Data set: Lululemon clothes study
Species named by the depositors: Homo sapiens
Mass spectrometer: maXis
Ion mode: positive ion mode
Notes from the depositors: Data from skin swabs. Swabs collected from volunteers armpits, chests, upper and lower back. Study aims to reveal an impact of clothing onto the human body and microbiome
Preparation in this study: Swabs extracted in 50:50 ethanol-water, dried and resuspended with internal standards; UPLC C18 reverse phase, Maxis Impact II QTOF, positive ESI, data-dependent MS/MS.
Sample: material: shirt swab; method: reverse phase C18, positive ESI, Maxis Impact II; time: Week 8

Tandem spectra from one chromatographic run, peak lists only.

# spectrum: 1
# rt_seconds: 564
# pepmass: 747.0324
ProductMz,Relative
115.111,100
173.154,60
233.174,42
249.206,39
231.198,38
159.137,26
174.158,22
398.297,21
175.134,20
175.157,20
487.332,20
101.097,19
301.211,19
215.157,19
81.038,18
117.123,18
185.134,18
214.153,18
445.323,18
671.523,17
117.090,16
251.181,16

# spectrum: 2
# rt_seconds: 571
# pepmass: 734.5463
ProductMz,Relative
173.153,100
117.091,73
233.174,46
115.112,46
175.133,40
291.217,25
115.074,22
101.095,19
349.259,18
231.195,18
118.094,15
176.135,13
407.305,12
174.156,11
292.216,10
307.244,9
234.177,9
309.224,8
640.956,8
290.710,8
524.400,8
367.273,7

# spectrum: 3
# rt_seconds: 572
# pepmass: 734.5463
ProductMz,Relative
173.153,100
117.090,95
115.111,87
233.173,86
175.132,67
291.216,39
231.195,26
115.075,19
174.156,18
234.178,17
292.223,15
407.301,15
523.384,14
118.092,14
231.162,13
349.256,13
101.095,12
176.136,12
116.116,12
173.118,12
465.334,12
289.234,11

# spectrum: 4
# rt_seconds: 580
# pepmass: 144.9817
ProductMz,Relative
144.980,100
121.966,58
104.960,23
103.957,16

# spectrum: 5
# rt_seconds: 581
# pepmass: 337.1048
ProductMz,Relative
337.105,100
190.906,14
256.138,10

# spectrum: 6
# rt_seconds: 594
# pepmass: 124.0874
ProductMz,Relative
124.086,100
123.090,10
124.114,6
123.047,6

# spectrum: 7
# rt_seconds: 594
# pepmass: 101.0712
ProductMz,Relative
101.070,100
97.588,18

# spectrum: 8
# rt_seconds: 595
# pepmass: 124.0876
ProductMz,Relative
124.087,100
124.037,13
123.122,12
123.091,11

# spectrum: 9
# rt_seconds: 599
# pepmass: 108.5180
ProductMz,Relative
98.013,100
89.009,59
87.004,51
101.014,46
91.027,45
88.026,41
88.003,38
100.008,35
90.946,30
104.950,26

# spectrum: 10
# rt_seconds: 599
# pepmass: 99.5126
ProductMz,Relative
98.006,100
97.012,99
88.023,82
89.003,78
97.028,76
74.935,45
96.944,43
88.005,39
91.921,37
80.000,36
87.946,36
79.001,34
